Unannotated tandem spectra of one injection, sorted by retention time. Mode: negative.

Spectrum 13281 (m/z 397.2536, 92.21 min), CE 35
131.876[6]
191.214[8]
220.230[6]
271.341[7]
281.189[3]
311.183[7]
311.966[3]
313.357[6]
325.318[76]
329.227[6]
335.183[21]
343.373[64]
345.158[7]
351.086[13]
353.245[13]
355.270[6]
359.289[13]
361.351[11]
369.379[9]
377.287[8]
379.312[100]
380.259[31]

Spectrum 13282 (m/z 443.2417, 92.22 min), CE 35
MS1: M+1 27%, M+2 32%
167.087[18]
192.913[13]
221.062[11]
235.045[16]
239.226[16]
267.163[18]
280.115[9]
316.206[10]
319.321[9]
324.180[10]
341.412[23]
364.220[13]
370.987[21]
388.413[33]
389.388[41]
396.884[34]
399.180[74]
399.929[21]
402.948[9]
407.439[30]
425.026[100]
426.168[21]

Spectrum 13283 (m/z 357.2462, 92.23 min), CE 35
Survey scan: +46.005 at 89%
199.151[4]
201.184[3]
215.206[7]
229.130[4]
243.146[6]
245.105[2]
257.212[2]
263.276[4]
271.301[8]
283.297[4]
285.292[10]
287.246[3]
297.245[4]
299.283[7]
313.191[6]
323.216[4]
339.278[100]
341.397[13]

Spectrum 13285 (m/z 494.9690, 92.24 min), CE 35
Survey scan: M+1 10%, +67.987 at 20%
431.029[100]

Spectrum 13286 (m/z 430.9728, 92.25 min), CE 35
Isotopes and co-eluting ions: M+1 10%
168.939[72]
204.221[2]
231.129[9]
268.838[3]
278.995[2]
281.077[100]
302.101[4]
330.754[4]
335.159[2]
339.103[4]
340.255[4]
342.359[4]
355.152[5]
381.267[2]
386.366[7]
387.228[7]
398.723[12]
399.392[23]
402.923[3]
413.310[15]
414.658[2]
415.324[4]

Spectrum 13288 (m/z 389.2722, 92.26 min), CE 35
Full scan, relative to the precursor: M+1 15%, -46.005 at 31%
343.062[5]
345.189[4]
371.319[100]
372.403[9]
373.418[11]

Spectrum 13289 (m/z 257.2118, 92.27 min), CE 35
83.067[3]
110.993[20]
127.950[4]
137.153[11]
143.021[17]
160.075[11]
169.127[6]
171.108[3]
173.080[7]
180.963[9]
184.968[10]
189.140[8]
198.776[13]
203.010[7]
211.189[69]
213.195[63]
221.168[7]
229.292[6]
237.081[3]
239.192[100]
241.134[57]

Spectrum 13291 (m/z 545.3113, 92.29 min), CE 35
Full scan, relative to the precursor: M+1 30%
159.997[3]
175.033[2]
269.167[5]
385.414[24]
431.336[2]
453.325[78]
458.550[3]
465.347[6]
471.449[100]
481.235[5]
491.337[2]
501.089[3]
509.048[3]
526.350[3]
527.277[7]

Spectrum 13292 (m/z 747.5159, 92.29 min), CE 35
255.297[100]
416.480[9]
417.420[43]
443.854[10]
483.417[11]
491.686[24]
495.478[8]
503.230[24]
509.445[26]
517.156[8]
541.464[7]
573.593[18]
607.206[9]
685.169[17]
701.365[9]
704.239[16]
711.236[8]
714.964[9]
715.659[8]
729.086[16]
729.945[10]
733.403[9]

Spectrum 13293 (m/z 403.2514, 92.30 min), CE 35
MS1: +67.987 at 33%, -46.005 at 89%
149.113[4]
155.029[5]
233.257[6]
236.093[5]
245.195[4]
256.176[11]
285.314[11]
299.148[5]
303.227[13]
317.976[5]
319.010[4]
323.332[14]
332.131[14]
339.363[76]
341.749[8]
357.220[64]
358.812[12]
363.155[17]
367.117[18]
375.442[6]
384.840[100]
385.468[95]

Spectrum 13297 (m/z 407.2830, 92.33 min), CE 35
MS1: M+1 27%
329.343[2]
343.344[7]
389.443[100]

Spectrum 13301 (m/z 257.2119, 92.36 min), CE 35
75.035[7]
127.980[23]
141.150[6]
169.137[13]
172.992[12]
183.114[3]
183.951[8]
184.920[12]
185.989[20]
188.805[5]
199.861[13]
206.972[4]
211.190[91]
213.136[55]
214.264[11]
221.769[3]
224.903[2]
237.015[6]
239.288[100]
241.214[30]

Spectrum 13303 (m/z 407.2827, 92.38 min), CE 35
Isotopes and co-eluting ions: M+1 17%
329.404[3]
343.347[8]
389.336[100]

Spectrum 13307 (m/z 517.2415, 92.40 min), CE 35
265.113[11]
286.974[10]
323.203[7]
382.471[14]
403.361[32]
411.342[13]
432.465[6]
433.233[15]
439.427[15]
442.694[7]
449.842[9]
454.393[7]
460.989[8]
463.393[92]
471.225[52]
473.315[40]
475.515[7]
476.431[8]
479.246[12]
489.404[7]
499.012[100]
499.799[8]

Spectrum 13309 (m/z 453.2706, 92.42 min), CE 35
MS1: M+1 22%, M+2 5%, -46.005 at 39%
407.330[100]
409.408[2]
435.079[3]

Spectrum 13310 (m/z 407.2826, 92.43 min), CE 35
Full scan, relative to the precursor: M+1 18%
329.440[3]
343.416[8]
361.069[2]
389.345[100]

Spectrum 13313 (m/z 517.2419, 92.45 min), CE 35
187.050[8]
335.057[8]
351.191[11]
365.020[8]
385.726[10]
397.452[7]
429.286[15]
454.067[6]
457.424[5]
459.703[5]
463.216[100]
463.955[6]
471.238[14]
472.734[7]
473.371[11]
474.474[17]
475.469[11]
480.733[6]
485.524[7]
499.038[56]
499.861[5]
501.745[5]

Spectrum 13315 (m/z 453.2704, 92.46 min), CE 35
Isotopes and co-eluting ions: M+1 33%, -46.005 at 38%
407.340[100]
409.261[3]
435.136[9]

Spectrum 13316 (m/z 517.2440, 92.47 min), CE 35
187.110[7]
314.971[6]
341.214[3]
379.254[5]
389.118[3]
400.043[3]
403.289[40]
407.447[13]
427.124[5]
431.343[4]
447.292[8]
449.468[4]
453.293[8]
463.381[100]
471.311[32]
473.199[34]
475.582[5]
479.489[5]
494.849[26]
499.334[19]
502.574[3]

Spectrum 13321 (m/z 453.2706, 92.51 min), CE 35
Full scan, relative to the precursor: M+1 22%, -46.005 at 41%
287.079[2]
407.337[100]
409.364[5]
435.315[8]

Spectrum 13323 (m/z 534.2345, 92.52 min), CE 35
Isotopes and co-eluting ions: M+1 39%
243.989[11]
245.004[16]
284.957[36]
311.022[15]
356.243[16]
359.355[22]
383.159[15]
385.048[11]
447.157[14]
447.972[12]
468.907[15]
489.101[19]
489.706[13]
490.555[19]
491.224[21]
496.280[51]
497.358[15]
498.372[100]
515.477[27]
516.316[69]
517.000[58]
517.784[13]

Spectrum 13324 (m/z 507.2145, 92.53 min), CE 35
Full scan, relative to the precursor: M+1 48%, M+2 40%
262.262[9]
268.058[11]
321.085[12]
342.815[12]
361.212[29]
392.785[9]
409.324[14]
421.217[36]
423.061[20]
435.782[10]
443.117[58]
445.213[14]
447.271[12]
448.376[35]
460.555[74]
463.315[94]
471.388[14]
479.486[15]
487.266[13]
489.364[100]
493.436[9]
498.691[11]

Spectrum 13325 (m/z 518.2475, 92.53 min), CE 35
220.784[7]
265.141[15]
280.076[8]
322.328[10]
356.395[9]
359.235[18]
409.166[7]
428.236[4]
430.305[13]
438.458[20]
439.975[5]
455.237[5]
464.273[5]
472.417[5]
474.252[6]
475.460[81]
482.468[13]
500.434[60]
501.432[100]
502.586[4]
503.468[49]
509.484[9]

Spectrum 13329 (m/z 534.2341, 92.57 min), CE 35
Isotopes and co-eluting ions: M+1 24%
243.881[15]
244.903[12]
299.092[15]
341.362[7]
385.271[8]
403.268[5]
448.280[8]
463.080[9]
470.177[8]
474.313[10]
476.245[5]
488.530[5]
489.201[47]
490.062[10]
496.461[7]
498.306[100]
503.507[9]
504.539[11]
506.611[35]
515.397[30]
516.589[14]
517.704[17]

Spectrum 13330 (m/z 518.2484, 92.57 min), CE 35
265.178[3]
290.988[8]
359.318[3]
390.224[4]
429.918[14]
445.827[3]
450.370[4]
452.422[5]
457.336[8]
464.278[16]
464.965[4]
475.443[24]
476.160[4]
478.845[4]
482.052[6]
482.715[7]
491.760[6]
499.321[5]
500.350[48]
501.508[100]
508.957[6]
511.228[7]

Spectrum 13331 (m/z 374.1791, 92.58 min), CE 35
148.939[2]
159.898[2]
171.169[2]
258.106[7]
268.197[6]
284.231[29]
287.286[14]
302.364[13]
315.950[5]
327.895[4]
330.150[87]
331.253[4]
338.231[5]
340.213[4]
346.047[3]
355.369[100]
356.373[58]
357.107[3]
358.426[2]
361.726[2]
366.191[3]

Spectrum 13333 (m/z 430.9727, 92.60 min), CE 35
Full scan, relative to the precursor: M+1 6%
168.985[85]
219.002[9]
230.970[20]
269.133[15]
281.048[100]
303.209[6]
311.820[6]
326.086[10]
339.368[9]
353.272[7]
361.134[19]
384.205[17]
385.169[6]
386.447[6]
387.369[7]
389.723[11]
399.391[20]
411.062[15]
413.466[41]
415.341[11]
417.020[12]
423.195[9]

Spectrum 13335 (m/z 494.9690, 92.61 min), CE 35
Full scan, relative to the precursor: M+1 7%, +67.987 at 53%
255.249[2]
431.105[100]
456.378[2]

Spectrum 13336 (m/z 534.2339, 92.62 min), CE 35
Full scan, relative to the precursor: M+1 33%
237.127[26]
245.022[18]
245.953[19]
346.965[16]
449.663[16]
455.294[17]
464.390[25]
466.138[25]
467.119[25]
468.277[18]
471.059[18]
475.144[16]
488.366[41]
491.107[26]
496.379[61]
498.301[100]
502.040[16]
515.463[35]
516.175[27]
517.388[58]
518.389[48]
525.318[20]

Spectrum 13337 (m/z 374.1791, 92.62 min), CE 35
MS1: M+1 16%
193.992[2]
218.037[2]
235.768[4]
241.096[3]
274.020[2]
284.200[35]
288.266[6]
296.306[10]
302.213[9]
312.168[8]
313.232[12]
330.110[38]
330.897[5]
346.170[4]
355.428[100]
356.275[39]
357.282[8]
358.399[10]

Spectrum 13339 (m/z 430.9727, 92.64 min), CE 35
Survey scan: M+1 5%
145.923[6]
168.978[100]
182.220[7]
222.188[6]
231.007[9]
247.251[6]
268.991[9]
281.142[92]
290.277[6]
305.259[6]
326.242[6]
339.229[17]
362.249[6]
371.402[6]
384.425[11]
386.323[30]
387.401[16]
395.347[11]
399.048[7]
412.288[15]
413.252[18]
415.379[6]

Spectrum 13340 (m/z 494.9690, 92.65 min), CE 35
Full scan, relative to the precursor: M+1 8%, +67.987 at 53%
431.070[100]
456.219[2]
476.127[2]
477.347[4]

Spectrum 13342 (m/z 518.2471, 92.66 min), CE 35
263.042[9]
265.118[21]
332.329[9]
359.295[14]
372.204[5]
379.318[5]
390.288[5]
410.674[6]
427.930[4]
430.192[5]
435.117[13]
464.344[39]
472.293[7]
475.279[47]
480.332[5]
484.302[14]
486.323[20]
499.124[4]
499.905[11]
500.599[61]
501.449[100]
503.404[38]

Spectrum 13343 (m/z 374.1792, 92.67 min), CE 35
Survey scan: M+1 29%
168.213[2]
196.228[3]
208.235[4]
210.149[3]
268.294[2]
279.316[4]
284.150[41]
302.108[23]
313.117[3]
328.354[6]
330.160[42]
337.287[3]
340.398[6]
346.285[3]
355.371[100]
356.308[72]
357.210[6]
371.378[5]

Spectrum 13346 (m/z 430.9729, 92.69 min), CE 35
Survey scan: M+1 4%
152.891[10]
168.977[100]
230.969[11]
251.289[7]
257.153[9]
261.021[7]
269.055[20]
269.891[6]
281.061[88]
340.409[8]
352.767[14]
358.835[8]
361.270[6]
370.995[26]
385.345[7]
386.344[13]
389.044[22]
393.161[10]
394.431[24]
401.975[8]
412.686[30]
413.473[68]

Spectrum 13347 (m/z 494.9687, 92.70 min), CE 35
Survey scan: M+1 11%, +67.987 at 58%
255.295[3]
431.044[100]
450.530[2]
476.536[4]
477.329[3]

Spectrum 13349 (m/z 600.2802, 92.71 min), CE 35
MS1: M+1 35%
274.269[19]
277.232[31]
293.225[18]
302.681[28]
304.067[36]
347.164[90]
361.118[73]
396.465[22]
399.292[19]
454.370[24]
478.835[25]
507.182[30]
517.325[52]
536.105[16]
539.147[30]
553.036[13]
554.072[62]
564.224[70]
571.456[33]
581.377[52]
582.431[100]
585.535[16]

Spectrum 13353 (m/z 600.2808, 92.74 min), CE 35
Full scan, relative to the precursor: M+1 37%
277.045[26]
295.253[16]
339.376[17]
341.326[38]
348.175[38]
392.934[28]
419.462[33]
444.959[27]
445.667[60]
446.677[20]
481.653[24]
485.742[17]
502.384[16]
512.005[30]
520.497[26]
543.071[22]
554.259[86]
555.692[79]
562.535[37]
563.338[64]
564.294[100]
567.620[15]

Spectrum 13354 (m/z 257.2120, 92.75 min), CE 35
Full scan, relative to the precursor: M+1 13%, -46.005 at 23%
97.062[5]
127.916[10]
129.174[5]
146.941[3]
169.969[5]
173.127[10]
179.217[3]
183.053[4]
185.965[11]
186.965[3]
189.028[12]
196.959[7]
215.225[4]
219.840[3]
229.027[2]
239.108[100]
241.232[40]

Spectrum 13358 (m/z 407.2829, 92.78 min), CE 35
329.387[2]
343.367[8]
389.354[100]

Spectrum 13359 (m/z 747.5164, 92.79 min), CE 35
297.321[15]
391.338[9]
417.342[95]
491.434[11]
495.468[17]
509.459[100]
562.490[14]
580.112[9]
589.720[12]
605.513[8]
618.420[22]
659.454[17]
671.558[12]
687.545[9]
701.201[19]
703.164[14]
711.517[14]
729.099[16]
729.809[10]
730.722[10]
731.682[11]
739.500[9]

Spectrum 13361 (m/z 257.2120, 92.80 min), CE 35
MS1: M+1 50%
92.887[14]
95.050[8]
120.929[2]
127.899[8]
143.132[11]
144.901[8]
158.973[8]
168.959[5]
173.015[21]
186.022[15]
188.990[11]
195.154[5]
213.139[49]
214.114[10]
221.104[20]
227.189[4]
237.150[7]
239.063[100]
240.100[10]
241.182[54]
251.206[5]

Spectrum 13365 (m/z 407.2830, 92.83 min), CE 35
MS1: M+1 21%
343.391[8]
389.353[100]

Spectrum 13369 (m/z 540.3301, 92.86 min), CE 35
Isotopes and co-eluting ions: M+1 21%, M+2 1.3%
480.436[100]

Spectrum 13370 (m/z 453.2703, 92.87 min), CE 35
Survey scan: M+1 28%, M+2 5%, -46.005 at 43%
407.438[100]
409.322[3]
435.151[8]

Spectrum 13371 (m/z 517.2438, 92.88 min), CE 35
227.045[4]
265.122[3]
270.937[22]
287.123[20]
344.908[16]
360.180[5]
427.246[75]
429.482[8]
430.334[4]
433.473[6]
463.386[100]
471.058[63]
473.462[83]
475.444[50]
478.960[8]
498.394[4]
499.266[93]
500.320[28]
501.402[14]

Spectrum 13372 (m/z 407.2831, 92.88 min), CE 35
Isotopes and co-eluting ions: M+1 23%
329.325[3]
343.322[7]
389.350[100]

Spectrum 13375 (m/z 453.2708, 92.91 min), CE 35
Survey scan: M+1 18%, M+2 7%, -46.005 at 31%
407.357[100]
435.092[7]

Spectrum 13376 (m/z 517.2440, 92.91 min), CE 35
264.066[5]
325.285[25]
399.471[16]
405.400[17]
429.368[47]
441.253[17]
444.688[7]
446.987[16]
454.271[26]
455.457[8]
459.353[37]
463.484[100]
471.185[41]
472.491[36]
473.451[34]
481.561[8]
482.283[43]
487.254[11]
489.472[24]
501.453[5]

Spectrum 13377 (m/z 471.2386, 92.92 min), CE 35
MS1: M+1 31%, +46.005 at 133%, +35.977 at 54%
210.130[7]
267.058[11]
287.348[9]
295.242[43]
305.373[10]
311.268[61]
325.981[8]
328.299[12]
341.124[9]
355.212[17]
365.447[12]
373.131[8]
386.901[12]
391.358[9]
425.414[19]
426.315[77]
427.335[100]
435.356[26]
453.365[47]
454.464[13]
456.471[17]
457.263[13]

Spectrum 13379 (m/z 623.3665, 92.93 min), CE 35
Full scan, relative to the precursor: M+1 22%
268.945[3]
387.137[3]
443.380[5]
480.407[100]
493.050[3]
523.624[5]
558.361[9]
559.031[5]
560.469[3]
578.593[5]
579.430[4]
589.698[2]
590.483[4]
605.422[32]
606.340[3]
608.410[4]

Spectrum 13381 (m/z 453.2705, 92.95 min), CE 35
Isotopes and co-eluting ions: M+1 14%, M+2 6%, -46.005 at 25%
407.325[100]
435.324[3]

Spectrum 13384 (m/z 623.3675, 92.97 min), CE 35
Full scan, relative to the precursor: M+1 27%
212.199[3]
439.091[4]
450.461[2]
480.305[100]
507.344[3]
559.476[2]
577.060[4]
578.775[10]
579.650[5]
595.653[7]
605.273[5]

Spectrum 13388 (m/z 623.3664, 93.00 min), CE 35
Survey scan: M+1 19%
201.142[3]
255.315[6]
276.961[5]
293.344[3]
441.222[2]
477.569[6]
480.471[100]
504.420[3]
522.274[3]
559.333[5]
565.373[3]
577.173[7]
579.039[7]
605.342[23]
615.333[4]

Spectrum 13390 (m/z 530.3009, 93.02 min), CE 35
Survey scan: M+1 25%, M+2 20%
267.251[4]
281.188[3]
344.126[3]
381.359[2]
412.846[8]
434.200[3]
444.147[2]
479.914[38]
480.534[100]
485.741[2]
487.551[2]
491.090[3]
494.538[4]
495.192[4]
512.348[13]
513.616[2]

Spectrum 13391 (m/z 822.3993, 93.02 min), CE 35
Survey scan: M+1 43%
446.435[15]
486.163[27]
512.352[13]
520.226[14]
545.896[13]
556.524[12]
564.324[91]
565.665[16]
574.687[11]
600.405[28]
625.738[25]
644.476[23]
659.573[16]
664.604[12]
726.497[83]
744.602[79]
760.549[24]
772.733[16]
776.261[16]
778.481[100]
786.557[47]
804.447[47]

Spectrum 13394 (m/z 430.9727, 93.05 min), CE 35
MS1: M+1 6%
153.093[11]
168.906[81]
231.047[18]
257.049[9]
262.247[8]
281.101[100]
282.096[15]
317.097[7]
339.233[20]
341.389[8]
351.170[16]
355.920[11]
357.302[10]
384.077[14]
385.235[18]
386.110[14]
387.442[15]
389.353[7]
391.003[20]
394.256[10]
411.184[16]
413.328[35]

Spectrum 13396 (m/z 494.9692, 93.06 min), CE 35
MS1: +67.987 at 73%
431.043[100]
451.421[2]
456.267[5]
458.193[4]
476.751[5]

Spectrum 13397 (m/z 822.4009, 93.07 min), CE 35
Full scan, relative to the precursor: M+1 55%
260.120[13]
399.212[18]
444.209[14]
467.242[19]
468.283[19]
486.267[15]
511.701[18]
512.337[63]
519.503[17]
564.410[94]
612.605[21]
615.444[22]
647.306[14]
648.556[13]
682.697[31]
703.556[21]
726.459[100]
744.451[42]
760.468[35]
775.802[14]
778.257[77]
804.150[87]

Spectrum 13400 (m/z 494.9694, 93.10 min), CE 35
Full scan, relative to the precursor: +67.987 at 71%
431.038[100]
456.271[3]
458.395[4]
477.318[6]

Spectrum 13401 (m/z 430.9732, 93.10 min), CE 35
168.921[50]
245.032[10]
247.080[7]
257.269[22]
259.199[6]
269.158[8]
278.222[8]
281.092[100]
323.391[8]
331.182[7]
339.202[13]
345.253[8]
348.371[5]
364.760[6]
370.216[7]
386.069[16]
394.154[11]
409.374[7]
411.079[29]
412.447[20]
413.295[33]
416.298[7]

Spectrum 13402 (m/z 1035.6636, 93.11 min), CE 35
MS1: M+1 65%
480.290[11]
540.257[16]
566.443[38]
641.394[32]
791.851[14]
919.543[100]
923.642[29]
935.813[33]
975.442[41]

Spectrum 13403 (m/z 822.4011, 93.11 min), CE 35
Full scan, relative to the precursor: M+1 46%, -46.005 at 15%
461.502[9]
512.247[21]
520.273[14]
548.817[11]
564.130[57]
590.999[13]
600.434[10]
614.815[8]
618.630[10]
682.693[11]
699.469[11]
726.373[31]
735.305[8]
744.405[100]
758.359[10]
760.454[24]
762.493[12]
775.792[10]
778.284[60]
794.737[9]
804.430[46]
808.822[13]

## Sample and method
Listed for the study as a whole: Petroselinum crispum, blank sample
MS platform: LTQ-FT (Thermo Fisher Scientific)
Sample: cultivar: Paramount; treatment: cultivation shelf grown; organism: Petroselinum crispum
Title: LC-MS analysis of parsley
Repository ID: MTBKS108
